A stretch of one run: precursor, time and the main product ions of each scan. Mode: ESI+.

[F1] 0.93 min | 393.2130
MZ Abundance
230.115 100
309.165 69
164.074 34
357.189 29
212.102 27
196.105 15
231.118 14
310.169 14
194.089 13
339.178 12

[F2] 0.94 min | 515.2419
MZ Abundance
302.118 100
186.094 32
155.047 22
303.120 15
211.082 13
285.105 12
70.013 11
141.065 10
169.066 9
205.056 9

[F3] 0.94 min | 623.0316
MZ Abundance
623.032 100
540.003 85
477.984 32
558.014 32
475.987 19
393.960 18
455.980 14
413.966 11
331.938 10
415.964 9

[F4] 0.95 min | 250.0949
MZ Abundance
110.030 100
178.103 33
223.133 15
82.003 14
84.032 11
120.040 11
134.059 11
83.013 10
93.000 7
86.048 7

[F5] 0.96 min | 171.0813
MZ Abundance
98.052 100
72.029 72
112.993 54
128.020 36
71.994 14
126.053 11
86.048 10
100.030 10
169.068 8
84.991 8

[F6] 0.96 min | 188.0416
MZ Abundance
162.022 100
118.024 47
143.037 32
116.008 27
144.008 21
115.013 19
142.029 15
144.044 13
146.024 13
91.007 11

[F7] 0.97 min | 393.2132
MZ Abundance
230.115 100
309.165 71
212.102 35
164.075 30
357.191 26
196.105 16
231.118 15
86.049 13
339.177 13
216.096 12

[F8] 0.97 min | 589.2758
MZ Abundance
346.137 100
187.078 65
474.204 57
363.166 56
589.272 52
446.207 32
110.029 29
266.105 29
191.052 27
286.085 22

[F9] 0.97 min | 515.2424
MZ Abundance
302.118 100
186.094 29
155.048 24
303.121 15
285.110 13
70.012 13
141.066 11
205.055 9
127.047 8
211.081 8

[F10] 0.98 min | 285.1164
MZ Abundance
110.029 100
212.092 38
120.040 37
285.116 33
257.118 11
166.029 10
82.004 8
268.089 7
83.011 6
188.041 5

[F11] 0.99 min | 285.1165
MZ Abundance
110.029 100
120.040 41
212.092 36
285.116 34
257.119 11
268.087 8
166.029 7
82.004 7
83.012 6
130.026 5

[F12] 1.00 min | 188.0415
MZ Abundance
162.022 100
116.008 30
144.008 23
143.037 15
118.025 14
88.992 10
115.013 8
144.043 7
117.017 7
146.023 6

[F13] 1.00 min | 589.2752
MZ Abundance
346.138 100
474.204 78
187.078 65
363.165 65
589.270 59
446.208 38
266.105 31
110.029 30
191.053 29
286.085 26

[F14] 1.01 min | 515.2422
MZ Abundance
302.118 100
186.094 35
155.048 26
285.110 24
303.120 19
211.081 15
127.048 13
70.013 12
230.115 12
141.066 10

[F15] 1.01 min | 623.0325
MZ Abundance
623.032 100
540.003 85
477.983 34
558.013 32
475.987 17
393.959 15
455.980 14
413.967 13
415.965 10
541.004 9

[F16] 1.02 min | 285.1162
MZ Abundance
110.029 100
120.041 36
212.093 34
285.116 31
166.029 11
257.119 11
82.003 9
83.012 7
268.087 6
111.031 6

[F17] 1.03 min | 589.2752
MZ Abundance
346.137 100
474.204 77
363.166 70
187.078 63
589.274 62
446.209 41
191.052 30
266.105 29
110.029 28
286.085 27

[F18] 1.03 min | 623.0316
MZ Abundance
623.032 100
540.003 75
477.982 26
558.015 24
393.960 16
475.986 16
455.980 14
413.968 10
415.962 8
541.005 8

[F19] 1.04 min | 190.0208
MZ Abundance
162.022 100
144.009 28
116.008 25
163.025 9
88.992 9
130.026 4
144.046 4
143.036 3
134.021 3
117.014 3

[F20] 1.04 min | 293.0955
MZ Abundance
136.038 100
165.022 32
83.996 22
219.135 17
202.107 13
110.028 12
123.003 11
182.053 11
147.008 10
105.027 9

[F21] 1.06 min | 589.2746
MZ Abundance
346.138 100
363.165 73
474.204 68
589.270 50
187.079 42
446.207 38
347.140 26
110.029 25
266.104 24
191.053 24

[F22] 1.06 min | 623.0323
MZ Abundance
623.032 100
540.003 81
477.983 30
558.013 26
475.989 16
393.962 15
455.980 14
415.962 11
413.967 10
541.006 8

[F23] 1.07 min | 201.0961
MZ Abundance
98.930 100
116.945 48
155.047 46
105.027 46
86.049 38
99.010 35
127.047 32
134.958 28
83.996 22
152.973 14

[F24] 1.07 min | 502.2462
MZ Abundance
187.079 100
217.057 14
199.044 14
277.034 12
188.081 10
189.058 10
70.013 8
317.086 7
298.122 6
171.045 6

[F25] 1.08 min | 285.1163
MZ Abundance
110.029 100
120.040 40
212.092 33
285.117 28
257.119 11
82.004 9
83.011 7
116.029 6
92.998 6
268.088 5

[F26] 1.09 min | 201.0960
MZ Abundance
98.931 100
155.047 85
116.945 69
99.011 57
86.049 48
127.047 41
105.027 40
134.958 34
126.054 15
141.065 15

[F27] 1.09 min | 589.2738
MZ Abundance
346.138 100
474.204 79
363.165 70
589.273 70
446.207 39
266.105 36
110.029 34
191.053 32
187.077 28
475.209 21

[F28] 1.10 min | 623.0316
MZ Abundance
623.033 100
540.003 84
558.014 32
477.983 31
475.987 19
393.959 16
455.980 15
415.963 12
413.967 11
541.006 9

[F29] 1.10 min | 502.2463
MZ Abundance
187.078 100
277.034 16
199.045 14
317.087 12
217.056 11
293.084 9
188.083 8
275.073 8
189.059 7
171.046 7

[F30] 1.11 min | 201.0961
MZ Abundance
98.931 100
155.047 76
99.011 59
116.945 52
86.049 43
127.048 42
134.958 40
105.026 31
83.996 25
152.972 16

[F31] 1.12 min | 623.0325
MZ Abundance
623.032 100
540.003 82
477.983 32
558.015 25
475.988 17
393.960 15
455.978 14
415.963 11
413.966 10
541.006 9

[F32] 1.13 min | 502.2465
MZ Abundance
187.078 100
188.081 13
217.056 12
189.058 10
199.044 10
277.033 10
171.046 8
317.088 7
70.013 6
298.124 5

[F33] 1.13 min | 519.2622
MZ Abundance
230.114 100
320.145 75
292.148 56
435.216 52
209.101 41
257.127 34
321.148 31
302.118 29
350.160 26
212.101 26

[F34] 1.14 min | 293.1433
MZ Abundance
219.135 100
139.087 35
134.034 28
137.070 27
136.041 25
95.014 22
247.134 21
110.029 18
124.048 17
83.011 16

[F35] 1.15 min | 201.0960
MZ Abundance
98.930 100
116.945 61
155.047 56
99.010 42
127.047 38
134.959 35
105.026 28
152.971 17
86.048 16
71.900 11

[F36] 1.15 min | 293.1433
MZ Abundance
219.135 100
139.086 43
137.070 37
136.044 34
95.015 32
134.034 30
124.047 24
247.135 21
110.029 20
221.151 18

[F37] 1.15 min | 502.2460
MZ Abundance
187.079 100
188.083 13
217.058 11
70.013 11
199.044 10
189.057 8
305.088 7
298.123 7
291.048 6
277.032 6

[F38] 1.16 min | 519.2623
MZ Abundance
230.115 100
320.145 65
209.102 48
292.147 42
435.220 38
257.130 34
322.164 29
196.105 27
248.128 23
164.075 23

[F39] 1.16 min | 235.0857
MZ Abundance
120.040 100
150.935 12
110.028 11
98.930 11
162.059 11
103.010 10
91.007 9
144.044 8
121.044 6
114.002 6

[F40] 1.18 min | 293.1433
MZ Abundance
219.136 100
137.070 35
139.085 31
95.015 29
136.042 28
124.048 21
110.028 19
247.134 19
134.034 19
83.012 14

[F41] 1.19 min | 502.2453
MZ Abundance
187.079 100
291.048 34
279.046 24
309.059 21
351.073 19
264.111 17
261.034 15
199.045 14
305.085 13
217.058 11

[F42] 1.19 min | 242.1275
MZ Abundance
83.996 100
86.049 89
197.101 88
129.027 34
98.931 29
181.067 25
141.066 21
225.136 13
116.945 13
169.101 11

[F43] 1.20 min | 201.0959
MZ Abundance
98.930 100
116.945 51
134.958 40
152.973 19
105.027 16
155.048 14
99.012 6
71.900 6
127.047 5
130.027 4

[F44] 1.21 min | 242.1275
MZ Abundance
83.996 100
86.049 99
197.101 81
129.027 33
98.931 17
141.065 16
169.102 12
116.945 11
113.065 9
152.072 9

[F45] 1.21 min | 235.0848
MZ Abundance
120.040 100
103.010 12
150.935 11
162.059 10
144.045 10
114.000 9
98.930 8
121.043 8
91.007 8
132.920 7

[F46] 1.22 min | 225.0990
MZ Abundance
134.058 100
141.065 34
161.074 34
113.066 25
84.033 21
83.996 20
84.991 15
197.099 14
140.978 7
86.047 7

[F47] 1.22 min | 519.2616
MZ Abundance
230.115 100
320.145 71
435.217 57
292.149 49
209.101 47
302.119 41
239.115 32
257.129 29
164.074 28
304.149 27

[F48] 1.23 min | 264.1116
MZ Abundance
175.055 100
91.008 93
203.054 45
130.026 44
157.043 30
245.069 22
147.056 16
110.029 15
176.058 14
158.025 13

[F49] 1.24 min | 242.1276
MZ Abundance
86.048 100
83.996 98
197.101 82
129.027 27
98.930 19
141.065 18
169.101 12
152.073 12
225.098 9
181.067 9

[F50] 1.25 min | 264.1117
MZ Abundance
175.056 100
91.008 88
203.055 46
130.027 41
157.043 26
147.056 21
158.027 17
120.041 15
245.072 13
176.059 9

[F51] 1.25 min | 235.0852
MZ Abundance
120.040 100
98.930 48
150.934 43
132.921 31
110.029 29
103.011 22
116.946 22
162.060 16
168.949 13
134.959 13

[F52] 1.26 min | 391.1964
MZ Abundance
230.115 100
307.149 26
355.174 22
212.102 18
116.029 11
231.116 11
128.068 10
164.074 10
309.164 10
373.185 8

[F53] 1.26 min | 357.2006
MZ Abundance
314.065 100
147.039 52
183.119 40
129.064 30
315.067 29
130.012 29
83.996 28
316.102 26
110.028 25
70.013 25

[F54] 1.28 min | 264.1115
MZ Abundance
175.055 100
91.008 95
130.027 42
203.054 37
147.056 25
157.042 21
158.027 21
245.071 14
120.040 10
264.113 10

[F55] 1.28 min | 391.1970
MZ Abundance
230.115 100
355.176 28
307.149 26
212.102 19
231.119 14
164.076 11
229.129 10
248.127 9
116.029 9
128.068 8

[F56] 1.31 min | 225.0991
MZ Abundance
83.996 100
86.048 63
197.100 52
134.059 27
141.066 21
113.067 18
169.100 15
84.031 11
110.030 9
124.075 7

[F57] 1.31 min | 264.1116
MZ Abundance
91.007 100
175.055 96
130.026 54
203.054 36
147.056 22
157.042 20
120.040 19
158.025 17
245.072 13
176.060 12

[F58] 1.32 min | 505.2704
MZ Abundance
264.112 100
225.099 28
265.114 13
197.100 13
245.071 11
242.128 11
261.104 10
267.057 7
262.099 5
270.110 5

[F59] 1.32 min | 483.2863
MZ Abundance
225.099 100
197.101 43
242.127 37
226.102 12
86.049 7
198.103 6
243.130 5
480.251 5
181.066 3
235.094 3

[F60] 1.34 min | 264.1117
MZ Abundance
175.055 100
91.008 87
203.054 45
130.027 39
120.040 23
157.043 22
146.023 20
147.056 18
158.027 16
264.110 16

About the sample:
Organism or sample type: Photobacterium galatheae
MS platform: impact HD
This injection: strain: DSM 100496; extract: methanol; setting: growth temperature 30 C; medium: DSMZ medium 535
Study: Untargeted LC-MS/MS bacterial exometabolome
Accession: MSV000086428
